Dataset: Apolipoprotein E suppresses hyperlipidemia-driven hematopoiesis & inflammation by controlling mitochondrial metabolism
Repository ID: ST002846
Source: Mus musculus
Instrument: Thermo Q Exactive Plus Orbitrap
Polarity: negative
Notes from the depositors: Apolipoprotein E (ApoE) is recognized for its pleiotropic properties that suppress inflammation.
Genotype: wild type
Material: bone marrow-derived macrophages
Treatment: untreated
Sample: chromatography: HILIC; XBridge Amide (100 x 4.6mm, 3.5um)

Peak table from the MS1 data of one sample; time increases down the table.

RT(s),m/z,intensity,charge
762,173.009,4.3e5,-
762,175.111,2.8e5,-
762,351.960,2.5e5,-
762,113.025,2.5e5,-
762,231.015,2.4e5,-
762,277.057,1.8e5,-
762,249.062,1.8e5,-
762,437.142,1.3e5,-
762,111.009,1.0e5,-
762,263.041,9.8e4,-
762,179.020,9.5e4,-
762,345.952,9.3e4,-
762,198.909,9.2e4,-
762,133.020,8.0e4,-
762,139.040,7.9e4,-
762,306.077,7.7e4,-
762,130.090,6.4e4,-
762,373.942,6.3e4,-
762,159.030,5.1e4,-
762,344.007,4.1e4,-
764,192.018,1.1e6,-
764,145.051,9.1e5,-
764,171.030,7.2e5,-
764,233.067,6.6e5,1
764,421.065,5.5e5,-
764,314.014,4.3e5,-
764,120.981,4.3e5,-
764,247.985,4.2e5,-
764,175.266,3.5e5,-
764,174.783,3.5e5,-
764,127.040,3.4e5,-
764,443.047,3.3e5,-
764,445.054,3.2e5,-
764,329.988,2.3e5,-
764,103.004,1.9e5,-
764,140.971,1.7e5,-
764,158.911,1.6e5,-
764,211.026,1.4e5,-
764,173.046,1.3e5,-
764,166.023,1.3e5,-
764,87.045,1.1e5,-
764,395.131,9.4e4,-
764,267.988,9.0e4,-
764,465.029,9.0e4,-
764,154.929,7.8e4,-
764,222.099,7.3e4,-
764,343.973,6.8e4,-
764,199.171,6.3e4,-
764,140.241,5.3e4,-
764,351.970,5.0e4,-
765,396.018,1.2e5,-
765,227.202,7.9e4,-
765,327.999,7.5e4,-
765,289.970,7.0e4,-
765,303.234,5.9e4,-
767,209.010,2.1e5,-
767,125.900,1.8e5,-
767,141.004,5.5e4,-
767,411.992,5.3e4,-
767,140.987,4.1e4,-
769,85.005,4.1e4,-
770,565.050,5.8e5,1
770,132.953,3.2e5,-
770,134.950,1.6e5,-
770,236.031,1.4e5,-
770,587.032,1.2e5,-
770,98.972,9.0e4,-
770,217.030,4.3e4,-
770,371.006,4.1e4,-
772,141.011,5.0e5,-
772,320.997,1.2e5,-
772,215.033,1.1e5,-
772,192.968,1.0e5,-
772,260.976,4.6e4,-
774,329.031,1.2e5,-
774,361.056,4.6e4,-
774,164.012,4.5e4,-
774,156.984,4.1e4,-
774,143.992,4.1e4,-
776,322.045,2.3e5,-
776,190.971,1.5e5,-
776,125.900,1.5e5,-
776,289.068,1.4e5,-
776,295.026,1.2e5,-
776,140.998,1.0e5,-
776,387.027,9.0e4,-
776,313.053,8.7e4,-
776,167.878,6.7e4,-
776,89.022,6.6e4,-
776,169.878,5.1e4,-
777,293.029,2.8e5,-
777,141.035,1.0e5,-
777,135.020,9.9e4,-
777,125.000,8.3e4,-
777,176.950,6.3e4,-
777,170.046,4.9e4,-
782,239.017,2.1e5,-
782,251.020,7.2e4,-
782,155.203,4.2e4,-
784,158.911,1.2e5,-
784,141.029,6.6e4,-
784,195.051,4.7e4,-
784,114.921,4.6e4,-
786,140.842,3.3e5,-
786,304.019,2.9e5,-
786,139.839,1.7e5,-
786,140.017,1.6e5,-
786,385.017,9.8e4,1
786,233.031,9.7e4,-
786,139.951,7.4e4,-
786,140.020,6.9e4,-
786,99.009,6.3e4,-
786,225.004,6.0e4,-
786,400.991,5.7e4,-
786,279.974,4.6e4,-
786,341.975,4.5e4,-
786,157.015,4.2e4,-
788,175.025,9.6e5,1
788,161.009,7.7e5,1
788,281.031,6.1e5,-
788,217.989,5.9e5,-
788,237.989,4.3e5,-
788,303.013,3.6e5,-
788,197.971,2.5e5,-
788,140.006,2.2e5,-
788,219.051,2.1e5,-
788,191.020,2.1e5,-
788,140.018,1.9e5,-
788,362.052,1.1e5,-
788,319.993,1.1e5,-
788,122.025,8.8e4,-
788,140.057,8.5e4,-
788,140.004,8.4e4,-
788,629.138,7.2e4,-
788,140.073,6.8e4,-
788,326.001,6.6e4,-
788,154.975,5.7e4,-
788,259.971,5.0e4,-
788,139.969,4.7e4,-
788,444.033,4.7e4,-
788,313.978,4.6e4,-
788,236.000,4.2e4,-
788,141.001,4.1e4,-
788,140.031,4.0e4,-
789,116.929,6.9e5,-
789,147.030,5.2e5,-
789,141.012,5.0e5,-
789,142.016,2.0e5,-
789,103.004,1.4e5,-
789,175.989,1.0e5,-
789,135.030,8.8e4,-
789,199.968,8.7e4,-
789,242.026,8.4e4,-
789,318.988,8.1e4,-
789,175.062,7.8e4,-
789,295.967,7.3e4,-
789,442.143,4.6e4,-
789,219.986,4.3e4,-
791,125.900,1.6e5,-
791,588.077,1.1e5,-
791,448.005,8.9e4,-
791,139.967,5.8e4,-
791,187.025,5.5e4,-
791,139.993,4.6e4,-
791,140.036,4.2e4,-
793,426.023,5.4e5,1
793,140.185,1.2e5,-
793,249.062,5.7e4,-
794,141.191,3.4e5,-
794,140.842,2.7e5,-
794,146.046,2.4e5,-
794,190.036,1.5e5,-
794,166.976,4.3e4,-
796,259.023,9.1e4,-
798,205.036,6.9e5,1
798,143.035,1.9e5,-
798,261.038,6.1e4,-
798,99.045,4.8e4,-
798,141.363,4.8e4,-
799,161.046,5.9e5,1
799,122.025,8.3e4,-
799,275.089,7.5e4,-
799,297.102,4.5e4,-
801,141.012,4.1e5,-
801,184.986,5.1e4,-
801,217.030,3.9e4,-
805,154.995,1.1e5,-
805,119.031,8.4e4,-
805,314.929,5.0e4,-
805,268.948,3.9e4,-
806,196.013,8.0e4,-
808,141.080,1.3e5,-
808,119.947,1.2e5,-
808,319.044,4.7e4,-
808,217.120,4.5e4,-
808,338.067,4.3e4,-
810,141.037,7.5e4,-
810,143.992,4.2e4,-
811,261.073,2.2e5,-
811,122.025,8.3e4,-
